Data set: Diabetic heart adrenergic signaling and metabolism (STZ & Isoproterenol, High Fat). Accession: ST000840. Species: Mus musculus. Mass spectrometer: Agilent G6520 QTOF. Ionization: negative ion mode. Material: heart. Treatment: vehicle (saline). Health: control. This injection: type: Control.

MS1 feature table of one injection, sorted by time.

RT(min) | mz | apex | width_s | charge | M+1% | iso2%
15.87 | 194.897 | 1.1e3 | 8 | - | - | -
15.88 | 461.253 | 1.4e3 | 62 | - | - | -
15.90 | 345.071 | 1.7e3 | 98 | - | - | -
15.90 | 234.909 | 9.3e2 | 14 | - | - | -
15.93 | 325.008 | 1.8e3 | 33 | - | - | -
15.93 | 288.892 | 1.1e3 | 21 | - | - | -
15.95 | 274.038 | 1.4e3 | 96 | - | - | -
15.97 | 488.258 | 8.3e2 | 62 | - | - | -
15.97 | 214.902 | 7.9e2 | 7 | - | - | -
15.98 | 122.964 | 1.3e3 | 16 | - | - | -
16.02 | 503.253 | 9.0e2 | 22 | - | - | -
16.03 | 134.885 | 1.6e3 | 97 | - | - | -
16.05 | 447.254 | 1.3e3 | 8 | - | - | -
16.06 | 247.027 | 1.8e3 | 34 | - | - | -
16.08 | 280.221 | 1.0e3 | 64 | - | - | -
16.13 | 325.009 | 1.7e3 | 32 | 1 | 30 | -
16.16 | 196.894 | 8.6e2 | 19 | - | - | -
16.18 | 210.917 | 1.5e3 | 31 | - | - | -
16.18 | 441.113 | 1.4e3 | 43 | - | - | -
16.18 | 447.250 | 9.4e2 | 6 | - | - | -
16.21 | 916.930 | 8.3e2 | 9 | 2 | 104 | -
16.21 | 408.259 | 8.2e2 | 33 | - | - | -
16.23 | 344.016 | 9.1e2 | 9 | - | - | -
16.26 | 78.953 | 2.0e3 | 15 | - | - | -
16.26 | 177.956 | 1.0e3 | 9 | - | - | -
16.26 | 168.030 | 7.9e2 | 21 | - | - | -
16.28 | 197.954 | 8.9e2 | 17 | - | - | -
16.28 | 463.251 | 8.3e2 | 60 | - | - | -
16.31 | 161.983 | 9.1e2 | 10 | - | - | -
16.33 | 274.040 | 1.0e3 | 9 | - | - | -
16.36 | 194.895 | 1.4e3 | 34 | - | - | -
16.36 | 156.933 | 1.0e3 | 37 | - | - | -
16.40 | 196.895 | 8.4e2 | 17 | - | - | -
16.46 | 234.909 | 1.4e3 | 31 | - | - | -
16.46 | 160.831 | 9.9e2 | 31 | - | - | -
16.46 | 503.254 | 9.0e2 | 14 | - | - | -
16.46 | 249.024 | 8.4e2 | 7 | - | - | -
16.46 | 390.233 | 8.3e2 | 21 | - | - | -
16.51 | 247.031 | 1.3e3 | 5 | - | - | -
16.51 | 444.221 | 8.4e2 | 61 | - | - | -
16.53 | 515.259 | 8.5e2 | 5 | - | - | -
16.55 | 327.008 | 8.7e2 | 26 | - | - | -
16.56 | 447.254 | 1.0e3 | 43 | - | - | -
16.56 | 581.342 | 9.3e2 | 101 | 1 | 48 | -
16.60 | 234.911 | 1.4e3 | 16 | - | - | -
16.61 | 463.255 | 8.5e2 | 14 | - | - | -
16.63 | 274.038 | 1.4e3 | 36 | - | - | -
16.63 | 214.905 | 9.4e2 | 11 | - | - | -
16.65 | 461.254 | 1.4e3 | 48 | - | - | -
16.65 | 503.250 | 9.1e2 | 26 | - | - | -
16.65 | 214.902 | 9.0e2 | 43 | - | - | -
16.69 | 194.896 | 1.6e3 | 16 | - | - | -
16.74 | 714.133 | 8.1e2 | 21 | - | - | -
16.76 | 463.258 | 8.9e2 | 10 | - | - | -
16.78 | 449.268 | 9.4e2 | 10 | - | - | -
16.79 | 162.830 | 8.3e2 | 14 | - | - | -
16.81 | 268.884 | 9.1e2 | 9 | - | - | -
16.83 | 122.959 | 1.5e3 | 157 | - | - | -
16.86 | 463.249 | 7.9e2 | 7 | - | - | -
16.89 | 174.944 | 9.3e2 | 55 | - | - | -
16.96 | 249.023 | 7.9e2 | 17 | - | - | -
16.98 | 433.276 | 3.0e3 | 300 | - | - | -
17.01 | 938.965 | 1.0e3 | 474 | - | - | -
17.01 | 1112.944 | 9.7e2 | 82 | - | - | -
17.04 | 447.254 | 1.0e3 | 55 | - | - | -
17.04 | 274.038 | 9.3e2 | 15 | - | - | -
17.09 | 488.261 | 9.1e2 | 9 | - | - | -
17.09 | 463.252 | 9.0e2 | 6 | - | - | -
17.11 | 441.112 | 9.0e2 | 18 | - | - | -
17.14 | 408.263 | 8.8e2 | 16 | - | - | -
17.21 | 449.270 | 1.2e3 | 299 | - | - | -
17.21 | 435.261 | 8.2e2 | 9 | - | - | -
17.26 | 174.944 | 1.1e3 | 16 | - | - | -
17.34 | 327.005 | 8.4e2 | 31 | - | - | -
17.36 | 274.036 | 1.1e3 | 12 | - | - | -
17.36 | 501.248 | 8.5e2 | 15 | - | - | -
17.37 | 435.263 | 9.3e2 | 103 | - | - | -
17.41 | 489.256 | 1.5e3 | 100 | - | - | -
17.41 | 959.947 | 7.9e2 | 6 | - | - | -
17.42 | 194.894 | 1.5e3 | 6 | - | - | -
17.46 | 463.246 | 1.0e3 | 21 | - | - | -
17.46 | 248.958 | 7.9e2 | 18 | - | - | -
17.49 | 489.252 | 1.3e3 | 24 | - | - | -
17.52 | 325.006 | 1.9e3 | 68 | - | - | -
17.56 | 176.034 | 8.5e2 | 35 | - | - | -
17.57 | 174.943 | 9.7e2 | 17 | - | - | -
17.59 | 463.253 | 8.0e2 | 8 | - | - | -
17.61 | 364.870 | 1.4e3 | 53 | - | - | -
17.62 | 204.901 | 8.2e2 | 86 | - | - | -
17.64 | 343.194 | 9.5e2 | 13 | - | - | -
17.66 | 116.948 | 1.8e3 | 120 | - | - | -
17.69 | 198.942 | 1.6e3 | 63 | - | - | -
17.72 | 280.223 | 9.2e2 | 25 | - | - | -
17.72 | 488.256 | 8.0e2 | 19 | - | - | -
17.76 | 274.036 | 8.7e2 | 22 | - | - | -
17.79 | 134.885 | 1.1e3 | 114 | - | - | -
17.82 | 156.934 | 1.1e3 | 67 | - | - | -
17.82 | 275.207 | 8.3e2 | 29 | - | - | -
17.89 | 136.927 | 2.2e3 | 237 | - | - | -
17.91 | 447.254 | 1.1e3 | 95 | - | - | -
